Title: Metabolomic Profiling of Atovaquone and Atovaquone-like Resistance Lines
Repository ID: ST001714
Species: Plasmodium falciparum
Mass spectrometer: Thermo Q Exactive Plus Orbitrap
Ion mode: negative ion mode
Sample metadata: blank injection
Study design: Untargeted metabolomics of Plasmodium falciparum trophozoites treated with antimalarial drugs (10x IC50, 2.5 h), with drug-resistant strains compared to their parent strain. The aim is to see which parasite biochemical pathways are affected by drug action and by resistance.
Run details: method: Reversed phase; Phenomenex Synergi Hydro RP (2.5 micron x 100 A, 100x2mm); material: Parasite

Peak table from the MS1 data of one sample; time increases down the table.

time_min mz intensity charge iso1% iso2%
17.96 465.297 7.0e4 - - -
17.96 644.308 6.7e4 1 36 -
17.96 386.274 6.5e4 - - -
17.97 523.339 3.7e5 1 29 -
17.97 298.943 3.0e5 - - -
17.97 540.365 2.4e5 1 34 -
17.97 328.177 2.2e5 - - -
17.97 322.133 1.6e5 1 13 -
17.97 413.269 1.3e5 - - -
17.97 262.121 1.2e5 - - -
17.97 330.177 1.1e5 - - -
17.97 292.154 9.0e4 - - -
17.97 481.292 8.9e4 1 36 -
17.97 555.329 8.5e4 - - -
17.97 543.365 7.9e4 1 36 -
17.97 334.165 7.2e4 - - -
17.98 436.319 2.5e5 1 25 -
17.98 507.305 1.3e5 - - -
17.98 436.220 1.2e5 - - -
17.98 499.302 8.4e4 - - -
17.98 498.355 7.8e4 - - -
17.99 484.339 1.4e5 - - -
18.00 272.150 3.2e5 1 16 -
18.00 485.340 2.6e5 1 25 -
18.00 538.349 2.0e5 1 30 -
18.00 511.339 1.7e5 1 30 -
18.00 507.269 1.6e5 1 23 -
18.00 449.303 9.6e4 - - -
18.00 508.339 6.4e4 - - -
18.01 274.166 4.2e5 1 17 -
18.01 470.324 4.2e5 1 26 -
18.01 510.391 1.8e5 1 31 -
18.01 256.228 1.8e5 - - -
18.01 286.266 1.8e5 - - -
18.01 527.370 1.4e5 - - -
18.01 482.360 1.2e5 1 38 -
18.01 521.323 1.2e5 1 31 -
18.01 638.512 1.1e5 - - -
18.01 317.208 1.0e5 - - -
18.01 427.281 9.9e4 - - -
18.01 318.192 7.4e4 - - -
18.01 553.350 6.5e4 - - -
18.01 489.333 6.2e4 - - -
18.01 449.264 6.1e4 - - -
18.02 294.171 3.4e5 1 20 -
18.02 345.281 2.5e5 - - -
18.02 533.394 2.4e5 1 31 -
18.02 260.150 1.7e5 1 13 -
18.02 529.348 1.1e5 - - -
18.02 513.427 9.3e4 1 33 -
18.02 569.527 7.6e4 - - -
18.03 366.263 2.5e5 1 24 -
18.04 303.193 1.4e5 - - -
18.04 443.386 8.7e4 - - -
18.05 252.124 6.7e4 - - -
18.06 512.371 1.7e5 - - -
18.06 302.234 9.2e4 - - -
18.06 496.376 5.8e4 - - -
18.07 495.344 1.9e5 1 26 -
18.07 538.386 1.4e5 - - -
18.07 738.430 9.1e4 1 35 -
18.07 260.187 7.4e4 - - -
18.07 527.443 6.2e4 - - -
18.08 499.448 1.5e5 1 38 -
18.08 302.178 1.1e5 - - -
18.08 525.427 8.0e4 - - -
18.09 483.344 3.2e5 1 22 -
18.09 322.164 3.1e5 1 15 -
18.09 345.189 2.6e5 - - -
18.09 336.149 7.0e4 - - -
18.09 380.248 6.1e4 - - -
18.10 568.470 2.9e5 1 35 -
18.10 497.360 2.3e5 1 27 -
18.10 582.486 1.7e5 1 33 -
18.10 400.271 1.3e5 - - -
18.10 399.287 1.2e5 - - -
18.10 377.294 9.5e4 - - -
18.10 499.339 9.2e4 - - -
18.10 521.360 8.5e4 - - -
18.10 503.311 7.3e4 - - -
18.10 465.334 7.1e4 - - -
18.10 326.215 6.3e4 - - -
18.10 389.288 5.8e4 - - -
18.11 367.297 3.2e5 1 24 -
18.11 356.281 1.5e5 - - -
18.11 369.276 1.3e5 1 25 -
18.11 310.239 1.1e5 - - -
18.11 513.355 9.6e4 - - -
18.11 390.227 8.0e4 - - -
18.11 374.292 6.8e4 - - -
18.11 429.370 6.4e4 - - -
18.11 331.224 6.4e4 - - -
18.11 250.158 6.1e4 - - -
18.11 574.387 6.1e4 - - -
18.12 522.355 3.6e5 1 28 -
18.12 418.264 3.2e5 1 19 -
18.12 295.203 2.5e5 1 20 -
18.12 495.417 2.2e5 1 27 -
18.12 566.454 2.1e5 1 29 -
18.12 352.250 1.5e5 - - -
18.12 481.310 1.2e5 1 32 -
18.12 390.285 1.1e5 - - -
18.12 432.279 1.1e5 - - -
18.12 408.237 9.6e4 - - -
18.12 475.354 7.7e4 - - -
18.12 387.323 6.8e4 - - -
18.12 523.375 6.4e4 - - -
18.13 286.239 3.7e5 1 16 -
18.13 328.286 1.8e5 - - -
18.13 506.360 1.4e5 1 28 -
18.13 417.156 1.3e5 1 24 -
18.13 482.324 1.0e5 - - -
18.13 310.166 6.2e4 - - -
18.13 276.159 5.9e4 - - -
18.14 251.132 3.5e5 1 11 -
18.14 354.265 1.7e5 1 19 -
18.14 493.329 1.4e5 - - -
18.14 344.979 1.4e5 - - -
18.14 267.172 1.3e5 - - -
18.14 340.286 1.2e5 1 21 -
18.14 453.443 1.2e5 - - -
18.14 327.266 8.0e4 - - -
18.15 468.309 2.9e5 1 26 -
18.16 427.318 8.5e4 1 27 -
18.17 452.314 1.2e5 1 24 -
18.17 342.265 8.9e4 - - -
18.17 333.154 5.8e4 - - -
18.18 421.308 3.0e5 1 28 -
18.18 438.287 1.8e5 1 24 -
18.18 329.209 6.1e4 - - -
18.19 536.371 3.6e5 1 33 -
18.19 292.153 3.0e5 1 18 -
18.19 520.376 1.4e5 1 33 -
18.19 459.285 8.1e4 - - -
18.19 470.397 7.5e4 1 41 -
18.19 314.270 7.2e4 - - -
18.19 476.264 6.0e4 - - -
18.21 454.282 9.7e4 - - -
18.22 509.324 2.3e5 1 27 -
18.22 440.302 2.1e5 1 24 -
18.22 282.948 1.4e5 - - -
18.22 478.279 1.4e5 1 31 -
18.23 456.297 3.3e5 1 23 -
18.23 439.318 2.6e5 1 27 -
18.23 335.169 2.6e5 1 12 -
18.23 724.414 1.9e5 1 33 -
18.23 334.173 1.3e5 - - -
18.23 459.297 1.1e5 1 30 -
18.23 352.177 1.1e5 - - -
18.23 368.317 9.1e4 1 23 -
18.23 296.151 8.6e4 - - -
18.23 458.313 6.8e4 - - -
18.23 262.122 6.3e4 - - -
18.23 266.140 6.0e4 - - -
18.23 494.360 5.8e4 - - -
18.24 267.208 2.3e5 1 19 -
18.24 566.334 1.7e5 1 33 -
18.24 333.219 1.7e5 1 21 -
18.24 339.182 1.0e5 - - -
18.25 399.203 3.0e5 1 25 -
18.25 454.329 2.6e5 1 26 -
18.25 473.324 2.4e5 1 26 -
18.25 477.295 8.4e4 - - -
18.26 528.355 2.2e5 1 29 -
18.26 610.408 7.9e4 1 35 -
18.26 496.376 7.5e4 1 31 -
18.26 529.386 6.4e4 - - -
18.27 542.381 3.1e5 1 27 -
18.27 349.196 1.4e5 - - -
18.27 330.193 1.4e5 - - -
18.27 508.376 1.1e5 1 27 -
18.27 348.200 9.8e4 - - -
18.27 487.350 9.8e4 - - -
18.27 547.337 9.4e4 1 38 -
18.27 472.339 9.2e4 - - -
18.27 269.088 8.1e4 - - -
18.27 334.179 7.5e4 - - -
18.27 403.282 6.9e4 - - -
18.27 325.175 5.7e4 - - -
18.28 597.413 2.6e5 1 32 -
18.28 403.231 9.6e4 - - -
18.29 404.227 2.0e5 1 17 -
18.29 598.444 5.8e4 - - -
18.29 413.339 5.8e4 - - -
18.30 526.386 3.2e5 - - -
18.30 337.286 1.9e5 1 20 -
18.30 307.155 1.3e5 - - -
18.30 335.211 8.4e4 - - -
18.30 380.206 8.0e4 - - -
18.30 345.276 7.5e4 - - -
18.31 270.244 2.9e5 - - -
18.31 428.313 2.4e5 1 25 -
18.31 356.281 9.9e4 - - -
18.31 495.308 9.1e4 1 29 -
18.31 366.233 6.3e4 - - -
18.32 352.213 1.1e5 - - -
18.34 373.235 7.3e4 - - -
18.35 298.275 3.7e5 1 18 -
18.35 294.244 1.8e5 1 20 -
18.35 354.193 9.1e4 - - -
18.35 255.160 7.8e4 - - -
18.36 285.182 1.9e5 - - -
18.38 510.391 2.0e5 1 30 -
18.38 342.193 1.2e5 - - -
18.38 344.208 9.6e4 - - -
18.38 334.185 9.5e4 - - -
18.38 319.216 6.8e4 - - -
18.39 540.366 1.8e5 - - -
18.39 316.177 7.7e4 - - -
18.42 569.454 8.8e4 1 35 -
18.43 538.386 2.4e5 1 35 -
18.43 483.308 1.1e5 1 29 -
18.43 347.211 7.5e4 - - -
18.43 333.201 7.2e4 - - -
18.43 304.213 6.7e4 - - -
18.43 370.297 6.1e4 - - -
18.44 479.350 3.3e5 1 26 -
18.44 267.208 3.1e5 1 18 -
18.44 284.151 2.9e5 1 13 -
18.44 339.182 9.1e4 - - -
18.44 340.250 8.4e4 - - -
18.44 339.145 7.8e4 - - -
18.45 255.172 1.2e5 - - -
18.46 269.140 2.2e5 1 16 -
18.46 285.227 1.0e5 - - -
18.46 357.313 8.8e4 - - -
18.47 299.198 1.6e5 - - -
18.48 386.328 1.2e5 - - -
18.48 255.180 7.2e4 - - -
18.48 552.365 7.1e4 - - -
18.48 269.224 7.0e4 - - -
18.48 305.187 6.4e4 - - -
18.48 310.166 6.3e4 - - -
18.49 523.339 3.3e5 1 30 -
18.49 327.229 2.6e5 1 17 -
18.49 368.300 1.8e5 - - -
18.49 264.161 1.3e5 - - -
18.49 291.172 1.3e5 - - -
18.49 353.318 1.0e5 - - -
18.49 352.286 8.4e4 - - -
18.51 358.205 1.4e5 - - -
18.51 580.434 1.2e5 1 36 -
18.51 250.145 7.5e4 - - -
18.51 340.177 7.2e4 - - -
18.51 545.321 7.0e4 - - -
18.51 346.260 6.1e4 - - -
18.52 325.214 3.4e5 1 20 -
18.52 252.161 3.1e5 1 14 -
18.52 378.190 1.7e5 1 24 -
18.52 495.344 1.6e5 - - -
18.52 285.190 9.3e4 - - -
18.52 448.326 9.0e4 - - -
18.52 354.302 7.6e4 - - -
18.52 479.313 6.0e4 - - -
18.53 329.281 9.3e4 - - -
18.54 594.449 1.7e5 1 36 -
18.55 523.375 3.5e5 1 25 -
18.55 539.370 3.0e5 1 28 -
18.55 521.360 2.6e5 1 19 -
18.55 489.295 2.4e5 1 28 -
18.55 537.391 1.5e5 - - -
18.55 272.151 1.2e5 - - -
18.55 493.365 1.2e5 - - -
18.55 400.271 1.1e5 - - -
18.55 280.156 9.4e4 - - -
18.55 596.465 8.0e4 - - -
18.55 450.334 7.0e4 - - -
18.55 520.376 6.4e4 - - -
18.55 298.193 5.7e4 - - -
18.56 503.311 3.3e5 1 27 -
18.56 484.340 2.3e5 1 33 -
18.56 394.976 1.8e5 - - -
18.56 451.318 1.7e5 1 26 -
18.56 487.339 1.6e5 1 25 -
18.56 393.349 1.5e5 1 30 -
18.56 471.344 1.4e5 1 30 -
18.56 550.386 1.3e5 1 33 -
18.56 357.276 1.3e5 - - -
18.56 494.313 9.5e4 - - -
18.56 522.391 6.7e4 - - -
18.57 399.287 3.1e5 1 23 -
18.57 553.386 1.9e5 1 22 -
18.57 580.396 1.4e5 1 36 -
18.57 350.234 1.2e5 - - -
18.57 559.337 1.1e5 - - -
18.57 575.418 8.7e4 - - -
18.57 555.366 7.6e4 - - -
18.57 370.243 6.6e4 - - -
18.58 453.370 2.9e5 1 28 -
18.58 566.454 2.4e5 1 43 -
18.58 427.354 1.2e5 1 28 -
18.58 470.332 1.1e5 - - -
18.58 277.192 1.1e5 - - -
18.58 566.381 1.0e5 1 34 -
18.58 609.413 8.2e4 - - -
18.58 636.496 7.6e4 - - -
18.59 593.381 1.4e5 1 30 -
18.59 592.397 8.3e4 - - -
18.59 636.423 8.3e4 - - -
18.59 568.397 7.5e4 - - -
18.59 582.376 7.2e4 - - -
18.59 565.386 6.5e4 - - -
18.60 402.212 4.0e5 1 16 -
18.60 339.229 4.0e5 1 19 -
18.60 341.209 2.2e5 - - -
18.60 401.215 1.9e5 - - -
18.60 375.279 1.9e5 1 22 33
18.60 290.198 1.7e5 - - -
18.60 360.293 1.6e5 - - -
18.60 498.355 1.3e5 1 49 -
18.60 366.193 7.3e4 - - -
18.60 499.412 6.0e4 - - -
18.61 404.242 1.3e5 - - -
18.61 281.187 1.2e5 - - -
18.61 554.381 1.1e5 1 41 -
18.62 257.187 3.0e5 - - -
18.62 356.281 1.2e5 - - -
18.62 354.265 1.1e5 - - -
18.62 422.292 8.1e4 - - -
18.63 301.213 2.5e5 1 18 -
18.63 372.276 2.3e5 1 22 -
18.63 540.402 2.0e5 1 33 -
18.63 322.899 1.0e5 - - -
18.63 382.260 7.9e4 - - -
18.63 352.250 7.7e4 - - -
18.63 551.371 7.7e4 - - -
18.63 261.171 6.6e4 - - -
18.63 412.307 6.0e4 - - -
18.63 508.339 5.7e4 - - -
18.64 305.174 3.3e5 1 16 -
18.64 383.292 1.6e5 - - -
18.64 384.312 1.5e5 - - -
18.64 262.181 1.4e5 - - -
18.64 379.224 1.2e5 - - -
18.64 390.227 1.0e5 - - -
18.64 341.986 8.3e4 - - -
18.64 595.397 8.2e4 - - -
18.64 342.265 7.7e4 - - -
18.65 441.334 2.7e5 1 26 -
18.65 434.311 1.1e5 - - -
18.65 410.292 8.7e4 - - -
18.65 452.302 6.9e4 - - -
18.65 411.323 6.2e4 - - -
18.65 387.177 6.0e4 - - -
18.66 390.285 7.5e4 - - -
18.67 424.307 2.3e5 1 26 -
18.67 370.224 1.8e5 1 20 -
18.67 404.227 1.3e5 - - -
18.67 527.390 8.8e4 - - -
18.67 598.444 8.0e4 - - -
18.67 305.098 7.7e4 - - -
18.67 440.302 7.2e4 - - -
18.67 387.250 7.2e4 - - -
18.67 403.231 6.6e4 - - -
18.67 428.302 5.7e4 - - -
18.68 303.193 1.4e5 - - -
18.70 283.239 3.5e5 1 17 -
18.70 395.292 3.1e5 1 24 -
18.70 510.392 2.5e5 1 30 -
18.70 371.292 1.6e5 1 21 -
18.70 293.187 1.3e5 - - -
18.70 442.318 1.2e5 1 26 -
18.70 255.172 9.9e4 - - -
18.70 309.171 7.1e4 - - -
18.70 414.298 6.6e4 - - -
18.70 297.171 5.8e4 - - -
18.71 388.233 2.3e5 1 17 -
18.71 319.216 1.8e5 - - -
18.71 582.449 1.4e5 1 33 -
18.71 565.423 1.1e5 - - -
18.71 345.219 7.7e4 - - -
18.71 393.240 7.5e4 - - -
18.72 269.140 1.6e5 - - -
18.72 279.161 5.7e4 - - -
18.73 387.236 1.1e5 - - -
18.73 310.167 9.0e4 - - -
18.74 371.255 3.6e5 1 23 -
18.74 461.182 2.2e5 1 23 -
18.74 298.166 1.7e5 1 18 -
18.74 317.208 1.6e5 - - -
18.74 293.164 6.1e4 - - -
18.75 427.986 1.2e5 - - -
18.75 406.279 1.1e5 - - -
18.75 351.229 1.0e5 - - -
18.75 363.229 9.5e4 - - -
18.75 347.211 7.4e4 - - -
18.75 352.286 6.3e4 - - -
18.76 310.275 2.3e5 1 23 -
18.76 297.148 6.6e4 - - -
18.77 251.213 2.6e5 1 16 -
18.77 262.145 8.9e4 - - -
18.78 311.234 2.5e5 - - -
18.78 338.198 1.3e5 - - -
18.78 482.360 8.7e4 - - -
18.78 291.185 6.9e4 - - -
18.79 304.213 1.6e5 - - -
18.79 500.371 7.9e4 - - -
18.80 252.197 3.7e5 1 16 -
18.80 300.182 3.1e5 - - -
18.80 250.181 1.6e5 - - -
